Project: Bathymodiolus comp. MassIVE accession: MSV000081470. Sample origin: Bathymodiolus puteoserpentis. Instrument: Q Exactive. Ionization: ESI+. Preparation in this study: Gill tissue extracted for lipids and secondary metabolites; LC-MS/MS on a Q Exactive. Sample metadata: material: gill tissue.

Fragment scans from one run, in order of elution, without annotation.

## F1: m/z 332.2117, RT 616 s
strong (>30%): 270.2698 332.2125
medium (5-30%): 98.9846 210.0561 260.8746 268.2634 269.2667 271.2725 304.8644
weak (<5%): 176.9892 228.0666 259.8778 286.8537 303.8678

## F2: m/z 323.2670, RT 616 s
strong (>30%): 262.2141 294.8358
medium (5-30%): 59.0500 66.9970 112.0508 226.0691 232.8352 246.9111 250.8466 254.8827 256.8795 269.8924 298.8719 323.2627

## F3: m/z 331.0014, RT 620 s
strong (>30%): 269.2667
medium (5-30%): 98.9846 268.2634 270.2698
weak (<5%): 258.8768 302.8670

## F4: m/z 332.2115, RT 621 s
strong (>30%): 270.2698 332.2126
medium (5-30%): 98.9846 210.0564 260.8749 268.2633 269.2668 271.2726 304.8643
weak (<5%): 176.9891 228.0668 259.8781 286.8534 303.8673

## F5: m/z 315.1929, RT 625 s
strong (>30%): 254.2117 254.2480 256.8788 300.8686
medium (5-30%): 172.9423 176.8676 238.8684 257.8803 269.2669 282.8578 301.8707 302.8685
weak (<5%): 174.9394 283.8599

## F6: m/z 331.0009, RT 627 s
strong (>30%): 269.2667
medium (5-30%): 98.9845 268.2633 270.2697
weak (<5%): 176.9892 258.8772 302.8669

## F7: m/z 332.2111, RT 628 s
strong (>30%): 270.2697 332.2125
medium (5-30%): 98.9845 210.0564 260.8746 268.2631 269.2667 271.2724 304.8645
weak (<5%): 228.0667 242.8633 259.8769 286.8532 303.8672

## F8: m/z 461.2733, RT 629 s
strong (>30%): 461.2725
medium (5-30%): 359.0301
weak (<5%): 70.0660 71.9550 142.1394 154.8441 167.0555 195.0166 371.2444 389.2528 403.2312

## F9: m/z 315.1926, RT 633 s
strong (>30%): 254.2116 254.2479 256.8788 300.8686
medium (5-30%): 172.9425 176.8679 238.8679 257.8803 269.2666 282.8576 301.8698 302.8659
weak (<5%): 174.9390 297.1782

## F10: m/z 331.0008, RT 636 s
strong (>30%): 269.2667
medium (5-30%): 98.9846 268.2635 270.2698
weak (<5%): 176.9895 258.8771 302.8672

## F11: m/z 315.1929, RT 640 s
strong (>30%): 254.2116 254.2479 256.8788 300.8687
medium (5-30%): 95.0859 172.9424 174.9392 176.8673 238.8681 257.8801 269.2667 282.8580 301.8708 302.8662

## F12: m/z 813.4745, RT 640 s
strong (>30%): 813.4759
medium (5-30%): 559.2512 681.4307
weak (<5%): 63.9840 92.0541 326.2551 334.7271 536.3305
